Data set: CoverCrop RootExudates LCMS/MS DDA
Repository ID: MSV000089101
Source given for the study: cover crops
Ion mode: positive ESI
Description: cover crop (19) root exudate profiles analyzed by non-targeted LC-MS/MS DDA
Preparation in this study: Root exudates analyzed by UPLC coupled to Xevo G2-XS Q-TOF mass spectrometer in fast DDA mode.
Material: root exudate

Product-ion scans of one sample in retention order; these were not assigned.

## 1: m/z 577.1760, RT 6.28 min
547.1861	100%
517.1736	79%
487.1601	51%
457.1554	38%
548.7579	19%
427.1501	19%
429.0103	19%
488.1636	19%
397.1317	16%
427.1331	14%
532.7922	14%
135.0882	13%
381.1102	12%
518.1848	12%
541.2697	11%
367.1249	11%
292.1333	10%
461.1366	10%

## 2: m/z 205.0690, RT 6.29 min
203.0864	100%
190.0835	45%
189.0724	44%
190.0695	22%
164.0616	19%
202.0758	19%
179.0833	18%
127.0577	16%
178.0762	11%
165.0637	11%
127.0492	9%
128.0636	8%
104.0579	7%
144.0929	7%
177.0752	7%
91.0525	6%
124.0363	6%
191.0745	5%

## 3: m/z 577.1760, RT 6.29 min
547.1832	100%
517.1811	67%
457.1555	36%
397.1445	33%
487.1638	33%
395.0711	23%
367.1154	19%
261.0430	18%
284.1509	18%
478.1754	16%
568.3289	15%
512.4582	15%
518.1747	15%
419.1108	13%
536.7473	13%
268.0565	13%
284.2241	13%
569.2910	11%

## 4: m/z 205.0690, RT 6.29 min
203.0879	100%
190.0779	53%
127.0538	30%
191.0789	24%
178.0850	19%
189.0753	18%
202.0754	17%
178.0751	16%
127.0495	11%
202.0839	11%
189.0652	10%
164.0638	9%
165.0732	8%
149.0294	6%
176.0635	6%
81.0685	6%
122.9751	6%
128.0677	6%

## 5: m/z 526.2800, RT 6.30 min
526.2733	100%
144.0809	80%
133.0889	66%
501.7659	51%
107.0442	48%
177.1161	48%
209.0530	43%
427.0077	43%
208.0631	40%
166.0897	36%
426.1378	36%
511.2986	31%
463.1834	30%
467.2764	29%
287.1594	27%
207.0800	24%
370.2433	24%
445.0173	24%

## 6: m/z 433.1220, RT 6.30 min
265.1080	100%
207.0691	22%
187.1008	15%
285.2516	14%
209.0780	12%
375.1088	12%
114.0923	10%
266.1113	9%
415.3251	9%
149.0191	7%
145.0683	7%
209.1292	7%
151.0758	6%
335.1975	6%
189.0611	6%
253.1862	6%
187.0052	6%
291.1997	6%

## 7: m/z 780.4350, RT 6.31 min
780.4396	100%
248.1422	5%
353.1148	4%
766.5540	3%
385.2288	3%
546.2706	2%
560.1442	2%
668.4206	2%
749.8823	2%
545.8664	2%
494.2359	2%
702.1840	2%
758.3043	2%
632.1768	2%
762.3790	1%
394.0155	1%
411.6807	1%
605.1780	1%

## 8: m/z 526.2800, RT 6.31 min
526.2772	100%
144.0749	89%
349.7106	76%
254.1453	69%
135.0808	55%
280.2131	55%
491.2930	55%
269.1422	49%
398.3339	49%
445.2816	43%
466.2234	43%
469.8394	43%
265.1134	41%
207.0661	38%
144.0847	37%
386.9742	37%
392.2462	36%
408.1835	36%

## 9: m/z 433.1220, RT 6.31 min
265.1082	100%
207.0652	41%
189.0621	19%
187.0993	14%
209.0788	14%
351.2437	12%
149.0303	11%
211.0819	11%
306.1086	10%
182.1295	10%
266.1048	10%
266.1155	9%
228.1622	9%
308.1295	9%
162.1404	8%
415.3353	8%
402.2569	8%
113.0656	7%

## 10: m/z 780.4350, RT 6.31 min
780.4445	100%
551.7990	4%
736.5499	4%
575.2454	3%
133.0904	3%
475.9573	2%
740.3129	2%
201.1288	2%
229.1572	2%
617.2773	2%
345.1192	2%
582.4716	2%
438.1852	2%
721.2450	2%
235.1759	2%
667.2071	2%
727.1679	2%
658.3168	2%

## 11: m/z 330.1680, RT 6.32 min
315.1762	100%
223.1185	40%
223.1284	35%
316.1714	30%
204.1082	25%
95.0544	24%
271.0483	21%
167.1212	21%
137.0690	19%
249.1910	19%
81.0737	18%
138.1360	17%
271.1065	17%
134.1071	17%
312.2267	17%
159.0879	16%
173.1318	16%
274.1118	15%

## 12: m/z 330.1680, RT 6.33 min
223.1321	100%
249.1929	70%
268.2090	63%
171.1189	59%
312.2452	58%
134.0976	45%
238.1629	45%
315.1720	44%
273.1446	41%
166.0807	39%
167.1156	39%
249.2116	39%
289.1785	38%
243.1138	35%
223.1160	33%
147.0884	28%
224.1477	27%
313.2405	27%

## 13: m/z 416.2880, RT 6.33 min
201.1654	100%
334.2352	24%
334.2479	21%
229.0474	20%
159.1269	14%
174.1440	14%
202.1712	13%
310.2460	12%
299.2028	11%
316.2256	10%
271.2008	8%
398.3176	8%
317.0975	7%
298.2268	7%
377.0752	7%
126.1273	6%
119.0886	6%
207.0571	6%

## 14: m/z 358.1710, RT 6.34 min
121.0304	100%
135.0802	85%
241.0871	62%
215.1083	53%
259.0978	48%
213.0980	42%
259.1069	40%
171.0803	35%
187.1117	34%
213.0883	31%
135.0894	31%
258.1487	27%
173.0974	23%
107.0508	19%
121.0215	17%
162.0818	16%
182.1122	15%
242.0990	14%

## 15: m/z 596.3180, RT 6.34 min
491.3147	100%
491.3347	61%
210.1472	33%
443.3431	33%
328.1319	25%
491.2306	21%
428.6555	20%
579.4492	20%
472.3851	20%
520.7292	19%
499.3060	18%
542.1510	18%
319.2065	17%
140.0718	16%
143.0902	16%
548.7056	16%
278.2480	16%
310.2621	16%

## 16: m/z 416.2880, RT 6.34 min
201.1651	100%
334.2446	25%
229.0459	24%
245.1918	15%
171.0111	12%
207.0692	11%
109.1013	11%
271.2033	10%
335.2372	9%
271.2144	9%
145.1044	9%
334.2305	9%
202.1675	8%
199.1499	8%
119.0901	7%
159.1156	7%
229.1607	7%
100.1112	6%

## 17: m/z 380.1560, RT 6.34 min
299.1920	100%
306.0585	63%
299.1747	62%
280.0919	59%
362.1816	59%
151.0403	55%
114.0921	51%
81.0759	49%
301.0630	47%
352.1386	47%
299.1357	45%
267.1886	44%
149.0883	42%
296.2130	41%
235.1293	40%
319.2216	40%
153.0512	38%
341.1622	38%

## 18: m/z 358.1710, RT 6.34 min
121.0292	100%
135.0803	87%
259.0989	61%
213.0900	55%
241.0864	49%
215.1026	37%
215.1152	29%
187.1198	27%
165.0559	27%
121.0629	19%
123.0536	17%
123.0462	17%
182.0816	14%
230.1194	13%
231.0897	13%
176.9728	12%
341.2774	12%
149.0651	12%

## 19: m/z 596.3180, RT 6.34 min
149.0281	100%
365.1497	79%
481.1204	55%
321.1265	47%
414.0393	44%
418.1756	43%
546.7429	36%
326.1765	35%
389.1443	34%
409.1502	34%
416.0134	33%
110.0595	32%
314.1202	32%
451.7372	32%
533.3646	32%
573.1104	32%
588.7980	31%
515.2654	30%

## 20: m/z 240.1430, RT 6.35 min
210.1290	100%
225.1515	66%
224.1396	29%
197.1194	21%
198.1310	21%
196.1115	19%
182.1008	18%
211.1395	14%
196.1264	14%
212.1389	14%
240.1456	13%
143.0773	11%
91.0562	10%
195.1093	10%
170.0913	7%
157.0892	7%
226.1663	6%
170.1001	6%

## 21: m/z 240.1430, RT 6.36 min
225.1490	100%
210.1261	82%
224.1469	63%
225.1586	45%
211.1312	18%
211.1446	15%
171.1078	14%
196.1205	12%
170.1074	12%
196.1093	10%
226.1511	10%
184.1200	9%
210.0959	8%
197.1197	7%
209.1152	7%
84.0480	7%
157.1484	7%
157.0887	6%

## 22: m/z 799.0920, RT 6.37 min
207.0651	100%
799.0950	63%
207.0759	29%
781.0912	24%
633.0709	12%
149.0289	11%
782.0854	9%
427.0055	9%
149.0203	8%
781.0649	7%
427.0221	6%
575.0400	6%
208.0687	5%
150.0304	4%
368.9755	4%
633.0925	4%
705.4605	3%
775.7335	3%

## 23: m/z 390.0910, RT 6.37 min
149.0235	100%
207.0667	53%
297.0401	22%
355.0826	7%
150.0290	5%
189.0558	4%
121.0294	3%

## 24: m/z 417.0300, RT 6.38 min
229.0451	100%
229.0561	54%
149.0255	54%
171.0090	53%
230.0506	39%
372.2732	17%
207.0668	13%
235.0523	12%
377.1732	11%
114.0940	9%
399.3068	9%
203.1108	9%
285.1687	9%
289.1030	9%
400.1837	8%
277.1011	8%
355.1351	8%
121.0330	8%

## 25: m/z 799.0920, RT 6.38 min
207.0676	100%
781.0926	31%
427.0161	26%
633.0716	25%
799.0825	17%
149.0239	10%
254.1633	9%
634.0665	6%
593.5251	6%
208.0827	6%
521.1492	5%
791.3004	5%
623.0429	5%
781.1944	4%
782.0701	4%
780.0967	4%
295.1191	4%
746.6517	4%

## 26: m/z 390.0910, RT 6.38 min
149.0234	100%
207.0666	54%
297.0432	30%
149.0321	22%
356.0955	6%
355.0775	6%
208.0813	4%

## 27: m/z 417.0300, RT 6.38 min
229.0486	100%
171.0035	66%
171.0159	56%
210.9944	18%
185.0584	18%
167.0738	17%
142.9595	14%
376.2137	13%
163.0749	13%
108.0906	12%
207.0694	12%
290.1519	12%
112.0913	12%
173.1325	12%
252.0321	12%
400.2130	11%
329.0915	11%
126.0989	10%

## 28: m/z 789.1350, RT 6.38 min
417.0562	100%
418.0609	28%
789.1369	13%
557.0588	6%
473.2372	4%
769.1429	4%
767.0249	3%
418.1682	3%
621.1391	3%

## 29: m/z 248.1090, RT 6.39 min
149.0231	100%
218.0968	79%
166.0511	69%
233.1189	62%
149.0294	36%
79.0539	21%
105.0353	21%
123.0432	14%
219.1061	14%
160.9524	13%
167.0568	11%
121.0318	10%
150.0353	10%
246.1353	9%
121.0639	9%
141.0600	9%
205.0793	8%
219.0926	8%

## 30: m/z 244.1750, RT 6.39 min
228.1701	100%
172.1168	92%
186.1268	68%
204.1461	60%
146.0683	57%
188.1438	53%
214.1609	52%
183.0881	50%
229.1843	50%
163.0934	46%
174.1323	43%
185.0914	42%
215.0874	42%
141.0774	39%
174.0984	36%
186.1366	35%
217.1590	34%
215.0777	32%

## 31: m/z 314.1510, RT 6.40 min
232.1101	100%
232.1242	25%
233.1168	25%
296.2432	16%
296.1964	5%
258.7694	5%
205.1555	5%
145.0659	4%
244.1360	4%
278.1912	4%
233.0958	3%
297.2417	3%
213.1383	3%

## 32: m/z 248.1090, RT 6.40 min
149.0223	100%
233.1191	35%
218.1018	33%
166.0533	26%
121.0332	19%
123.0433	17%
218.0918	17%
205.0928	15%
121.0252	14%
166.0428	11%
166.1222	9%
83.0869	9%
95.0865	8%
119.0482	6%
91.0565	6%
124.0854	6%
216.0967	6%
120.0845	6%

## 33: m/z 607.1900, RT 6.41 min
577.1990	100%
365.1180	85%
487.1587	74%
547.1678	71%
457.1476	68%
427.1467	67%
379.2051	48%
517.1667	47%
490.3494	38%
367.1269	32%
454.2835	32%
547.2070	32%
548.1940	31%
458.1489	30%
527.2882	29%
490.9668	28%
298.1754	26%
597.0233	26%

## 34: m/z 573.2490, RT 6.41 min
144.1147	100%
381.2185	79%
126.0985	63%
137.0635	59%
548.2897	56%
225.0834	53%
515.0319	53%
409.2173	50%
250.0925	48%
475.1883	47%
485.1967	45%
349.2212	43%
460.1198	43%
392.1030	42%
117.0554	40%
369.2137	40%
541.2108	37%
329.1789	35%

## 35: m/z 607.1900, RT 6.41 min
577.2101	100%
333.8546	41%
428.1713	39%
401.8875	26%
547.2063	26%
176.0295	25%
436.1262	23%
486.3199	23%
517.1963	22%
547.1923	21%
448.2652	19%
581.0201	19%
397.1310	19%
535.3333	18%
578.2024	18%
458.4216	17%
517.1691	17%
518.1962	17%

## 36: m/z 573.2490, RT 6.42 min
140.1114	100%
197.1793	93%
99.9929	90%
117.0617	76%
328.1598	55%
337.2053	48%
370.2542	48%
528.1596	45%
361.1907	43%
151.0747	40%
269.2070	36%
301.1252	30%
464.2215	30%
142.0888	29%
287.0869	29%
455.2576	29%
331.2444	28%
409.3318	28%

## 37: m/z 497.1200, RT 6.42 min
251.0916	100%
265.1085	78%
149.0252	57%
252.0977	26%
207.0632	21%
287.0931	19%
193.0491	16%
207.0732	16%
285.0948	9%
189.0619	8%
107.0532	7%
253.1145	7%
83.0664	7%
266.1042	6%
457.2174	6%
233.0470	6%
189.0515	5%
371.1285	5%

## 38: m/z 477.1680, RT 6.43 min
377.1519	100%
116.1109	76%
186.1536	75%
239.0568	75%
437.1023	74%
396.0831	72%
460.2197	72%
313.1473	69%
126.0308	67%
215.0680	66%
441.2632	62%
449.0760	61%
319.1771	59%
303.1241	57%
475.5786	57%
436.0147	56%
264.9640	54%
105.0675	52%

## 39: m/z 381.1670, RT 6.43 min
144.0551	100%
167.1254	91%
149.0228	87%
266.1467	84%
205.0978	76%
176.7963	69%
321.2636	67%
231.1184	64%
229.1082	63%
364.2984	55%
183.1067	54%
244.0905	54%
141.0613	52%
299.1598	52%
182.0339	49%
205.1108	49%
346.2318	49%
280.1994	48%

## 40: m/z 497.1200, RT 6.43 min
251.0930	100%
265.1110	59%
149.0226	34%
265.1007	16%
149.0316	12%
207.0684	8%
193.0500	8%
150.0299	7%
266.1093	6%
100.0872	5%
273.0808	5%
189.0544	5%
207.0612	4%
150.0389	4%
438.1676	4%
210.0749	4%
451.2768	4%
291.0880	4%

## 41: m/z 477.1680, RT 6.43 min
421.7630	100%
411.0813	98%
412.1500	88%
149.0285	86%
427.2752	86%
265.1141	79%
384.4325	79%
437.3590	75%
232.1118	74%
149.0213	74%
105.0332	68%
339.1826	68%
377.2518	68%
455.8041	68%
331.7747	67%
414.1457	63%
204.1093	60%
448.7481	60%

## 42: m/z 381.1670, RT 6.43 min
167.1146	100%
167.1218	89%
286.0569	82%
341.1469	78%
128.1474	76%
295.1284	75%
197.0176	69%
239.1719	60%
321.2508	49%
189.0533	48%
225.1738	45%
280.0887	45%
179.0334	43%
229.0693	43%
281.0551	43%
205.1002	42%
170.9993	41%
228.0958	37%

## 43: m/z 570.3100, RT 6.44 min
413.1215	100%
263.1176	80%
210.1148	74%
307.1964	58%
450.3521	53%
552.0911	49%
299.1793	48%
89.0576	47%
414.1237	47%
405.1507	45%
329.1928	43%
189.0561	42%
336.2176	41%
540.3328	40%
499.0123	39%
85.0265	37%
200.1029	37%
498.6753	37%

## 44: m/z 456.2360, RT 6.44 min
207.0653	100%
374.1584	98%
371.1494	97%
251.1944	70%
218.1086	64%
419.2529	55%
383.1693	52%
184.1410	47%
166.0831	42%
375.1719	42%
384.1992	39%
442.1826	39%
173.1340	38%
301.2265	38%
415.2309	38%
400.7179	37%
186.1326	36%
231.1117	36%

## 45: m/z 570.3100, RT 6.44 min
570.3162	100%
413.1219	92%
413.1433	33%
535.3387	32%
235.7917	30%
173.0845	30%
376.9264	29%
538.2849	26%
511.1126	24%
89.0638	24%
192.0733	24%
155.1207	21%
135.0576	20%
221.1496	19%
512.2277	19%
177.1208	19%
207.0634	19%
365.1631	19%

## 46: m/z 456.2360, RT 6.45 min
412.0871	100%
434.9142	66%
149.0194	61%
193.0543	60%
415.1899	57%
456.2292	57%
265.1138	52%
269.2295	52%
316.2037	52%
207.0755	51%
313.2073	49%
416.2480	49%
426.1985	46%
242.1957	45%
417.1816	45%
334.8433	42%
128.1064	40%
121.1063	37%

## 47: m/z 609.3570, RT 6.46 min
599.7611	100%
459.6892	54%
355.0773	52%
278.2195	49%
313.2315	48%
412.3037	47%
399.1097	46%
187.1129	44%
416.4377	40%
137.9081	38%
313.1934	34%
520.3578	34%
574.7679	33%
178.1167	32%
490.7304	32%
583.2231	32%
84.0856	31%
263.1435	31%

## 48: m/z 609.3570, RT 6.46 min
149.0637	100%
420.4145	97%
499.2448	83%
96.0884	64%
468.6603	63%
462.3122	59%
155.0725	53%
521.2754	53%
181.0504	52%
341.1216	52%
570.5967	52%
389.1404	51%
421.0935	51%
159.1266	49%
431.8376	49%
209.1353	44%
364.7786	44%
478.2587	44%

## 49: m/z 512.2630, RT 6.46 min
512.2593	100%
409.2084	77%
332.1659	40%
329.1897	37%
409.1940	35%
355.1694	31%
337.0190	31%
420.3156	29%
441.2278	28%
195.1246	28%
369.0079	28%
390.1622	28%
385.2161	27%
99.0511	26%
112.1209	26%
442.2621	25%
109.0653	25%
163.0767	25%

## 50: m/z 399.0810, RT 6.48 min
341.0673	100%
193.0521	51%
213.0897	24%
342.0745	19%
133.0770	18%
353.1082	17%
157.0547	15%
123.0782	14%
164.1086	12%
229.0558	12%
316.2327	12%
381.2077	11%
298.0415	11%
295.0929	10%
260.0804	10%
297.0381	10%
189.0672	9%
142.9445	9%

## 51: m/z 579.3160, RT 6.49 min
517.2772	100%
533.3409	55%
445.1200	51%
445.1887	49%
116.0668	44%
147.1189	40%
164.0693	40%
165.0959	40%
265.1100	38%
393.2019	38%
415.1346	38%
381.1961	37%
474.2273	35%
389.0958	34%
535.3278	34%
140.0230	33%
479.2544	33%
480.2473	33%

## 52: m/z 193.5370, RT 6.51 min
121.0329	100%
149.0210	66%
179.0724	42%
135.0512	30%
135.0413	27%
152.0632	25%
179.0910	21%
178.0773	15%
165.0702	15%
77.0448	15%
112.0391	14%
167.0845	13%
126.0510	13%
103.0557	13%
121.0938	12%
107.0563	11%
107.0868	11%
95.0324	10%

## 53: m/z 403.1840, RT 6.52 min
221.0944	100%
149.0264	95%
229.0744	95%
119.0832	80%
290.0927	72%
207.0823	67%
229.0414	61%
171.0509	59%
346.1796	58%
100.1138	56%
121.1113	56%
270.1939	53%
114.0886	52%
121.0321	52%
175.0776	52%
277.2339	52%
312.2514	50%
133.1047	47%

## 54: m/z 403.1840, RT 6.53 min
305.0887	100%
67.0592	62%
185.1365	56%
241.1833	51%
181.0651	50%
277.1282	47%
315.1132	47%
306.2525	43%
207.0713	42%
349.2175	36%
259.2087	33%
158.0948	31%
171.0119	31%
266.2184	27%
344.3186	25%
385.2358	25%
141.0677	24%
201.0854	24%

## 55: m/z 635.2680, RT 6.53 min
329.1396	100%
330.1613	11%
618.3187	9%
537.2811	7%
302.0836	6%
441.1138	6%
475.2425	6%
578.2754	6%
497.3119	6%
330.1370	5%
518.2132	5%
255.0786	5%
369.1937	5%
175.0689	5%
232.1616	5%
217.1254	4%
588.2117	4%
79.0572	4%

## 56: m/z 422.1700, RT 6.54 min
234.0971	100%
234.0872	86%
235.0975	81%
330.1524	33%
207.0765	21%
279.0730	20%
340.2111	20%
358.1555	19%
236.1061	18%
133.0992	18%
277.0690	18%
274.0993	17%
363.1875	17%
149.0243	17%
288.1427	15%
280.1786	15%
150.0469	14%
319.1794	13%

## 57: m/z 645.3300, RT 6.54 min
581.9021	100%
338.1582	57%
487.2110	57%
628.3307	57%
205.1085	48%
138.1005	47%
565.8004	47%
489.2728	45%
448.0018	44%
207.0642	43%
531.7690	39%
528.9158	38%
586.2856	38%
539.2103	36%
155.0866	33%
287.1048	32%
590.1514	32%
614.3056	31%

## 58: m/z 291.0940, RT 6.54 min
105.0352	100%
173.0586	54%
246.2267	18%
174.0618	9%
77.0460	9%
157.0722	8%
78.0492	8%
115.0536	7%
185.1013	7%
274.2309	7%
200.1508	6%
256.2052	5%
77.0374	5%
131.9727	5%
144.0984	5%
135.1190	5%
177.0599	5%
188.0649	5%

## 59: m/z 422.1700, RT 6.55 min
234.0949	100%
235.1021	48%
378.2366	29%
353.8268	21%
362.1747	17%
248.1013	16%
193.0484	15%
189.0683	15%
190.0623	15%
150.0308	15%
124.0790	14%
363.1808	14%
405.2025	14%
274.0991	13%
236.1115	12%
340.1563	12%
247.0665	12%
358.1504	12%

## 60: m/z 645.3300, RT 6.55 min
173.0871	100%
586.4315	69%
421.9742	44%
589.4269	43%
595.8147	41%
400.3313	35%
413.1621	31%
89.0605	31%
583.2405	30%
589.0917	30%
203.0977	29%
285.1736	29%
609.1905	29%
301.2175	27%
175.1051	25%
628.2556	25%
108.0518	24%
552.9304	24%

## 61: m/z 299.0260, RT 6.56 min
269.0439	100%
282.2220	82%
119.0496	56%
123.0080	53%
225.0529	46%
241.0531	33%
271.0666	32%
137.0593	29%
225.0641	25%
169.0616	23%
241.0411	23%
243.0638	22%
243.1068	20%
223.0420	19%
282.2040	18%
243.0754	16%
270.0479	16%
147.0457	16%

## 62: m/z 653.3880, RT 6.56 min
184.0780	100%
497.1598	60%
433.1077	52%
184.0694	45%
636.3090	45%
442.2190	41%
619.5251	40%
307.1823	39%
560.3253	39%
375.1900	38%
638.1776	37%
144.0678	32%
470.3346	32%
552.2857	31%
177.1231	30%
472.1394	29%
163.1111	28%
571.8708	28%

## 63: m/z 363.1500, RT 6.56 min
137.0221	100%
305.1781	97%
286.1967	87%
149.0212	66%
259.0598	59%
165.0952	57%
304.1726	57%
261.1141	53%
273.0838	53%
175.0434	52%
322.1516	52%
303.0276	47%
193.0459	46%
209.1221	44%
135.1177	41%
244.0667	41%
100.1152	40%
130.9503	40%

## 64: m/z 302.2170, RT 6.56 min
284.2361	100%
284.2493	56%
228.1797	10%
302.2153	9%
285.2526	8%
114.0735	7%
285.2385	6%
204.1705	5%
296.1516	5%
284.2080	5%
214.1623	4%
145.0837	4%
205.1161	4%
215.1734	4%
243.1965	3%
128.0074	3%
261.1698	3%

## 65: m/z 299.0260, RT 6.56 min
269.0461	100%
282.2228	61%
241.0474	42%
271.0658	38%
123.0168	24%
282.2347	24%
270.0510	22%
213.1747	20%
123.0071	20%
181.0252	20%
225.0589	19%
197.0584	19%
225.0495	18%
243.1324	16%
241.0670	15%
184.1140	14%
119.0523	14%
243.0705	14%

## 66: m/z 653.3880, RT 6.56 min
184.0719	100%
521.9368	40%
399.1180	40%
649.3694	30%
306.0746	27%
293.0454	25%
462.2642	25%
538.5831	25%
111.0843	24%
436.2393	23%
464.1178	23%
505.0959	23%
338.1207	21%
596.4176	21%
263.1054	21%
236.1378	20%
613.3483	20%
544.4560	19%

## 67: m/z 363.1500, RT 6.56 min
287.1723	100%
114.0949	91%
221.1190	73%
328.2789	62%
165.0968	57%
299.0960	52%
115.0595	41%
115.1022	41%
303.1679	39%
260.1537	36%
265.1613	35%
220.1928	34%
308.0602	33%
326.2941	33%
241.1149	30%
100.1207	29%
196.1791	28%
233.1671	28%

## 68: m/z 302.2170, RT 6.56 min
284.2386	100%
285.2412	16%
261.1561	5%
185.1043	5%
256.2074	4%
121.0684	4%
243.0964	3%
285.2581	3%

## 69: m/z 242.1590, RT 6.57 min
185.1218	100%
199.1326	76%
199.1428	34%
186.1304	14%
213.1527	14%
200.1443	13%
198.1275	12%
107.0514	10%
179.0954	9%
212.1396	9%
171.1010	9%
107.0456	8%
170.0992	8%
116.9872	5%
225.0684	5%
117.0689	4%
156.0825	4%
170.0663	4%

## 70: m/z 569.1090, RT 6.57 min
229.0451	100%
453.1168	46%
207.0670	28%
149.0230	26%
207.0775	22%
395.0793	22%
403.0975	21%
277.1910	19%
363.0656	18%
498.2569	18%
197.0440	16%
241.1031	14%
355.0918	14%
230.0655	13%
247.0807	12%
356.2064	12%
431.7328	12%
264.1011	11%

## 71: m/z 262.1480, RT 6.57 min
135.0853	100%
135.0762	36%
247.1358	36%
232.1131	33%
233.1100	23%
109.0649	20%
180.1034	18%
120.0800	16%
205.0633	15%
159.1245	14%
107.0451	14%
218.1012	14%
232.1276	13%
140.1456	13%
193.0993	12%
143.0469	11%
179.0901	11%
246.1149	11%

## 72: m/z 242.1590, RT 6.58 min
185.1219	100%
199.1357	71%
213.1604	27%
199.1442	21%
186.1277	17%
184.1090	12%
200.1441	11%
198.1363	11%
227.1711	10%
198.1260	9%
171.1050	8%
228.1757	8%
212.1403	6%
157.0901	5%
184.1170	5%
225.1503	4%
97.0320	4%
182.0910	4%

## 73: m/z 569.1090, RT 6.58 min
229.0496	100%
453.1146	27%
396.0709	20%
207.0694	17%
230.0519	11%
489.0471	11%
207.0597	10%
395.0583	9%
471.3093	9%
309.1688	8%
464.2875	8%
171.0046	8%
197.0504	7%
507.3896	7%
231.1245	7%
465.1208	6%
363.0708	6%
381.1228	5%

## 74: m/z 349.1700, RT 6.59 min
173.1375	100%
267.1241	78%
239.1835	70%
265.1466	63%
291.1689	60%
332.2896	58%
204.9765	55%
244.2090	53%
331.1833	51%
238.1210	49%
332.0916	46%
243.1720	44%
309.1070	43%
164.1191	42%
243.1808	40%
190.0648	40%
113.0649	35%
256.1050	34%
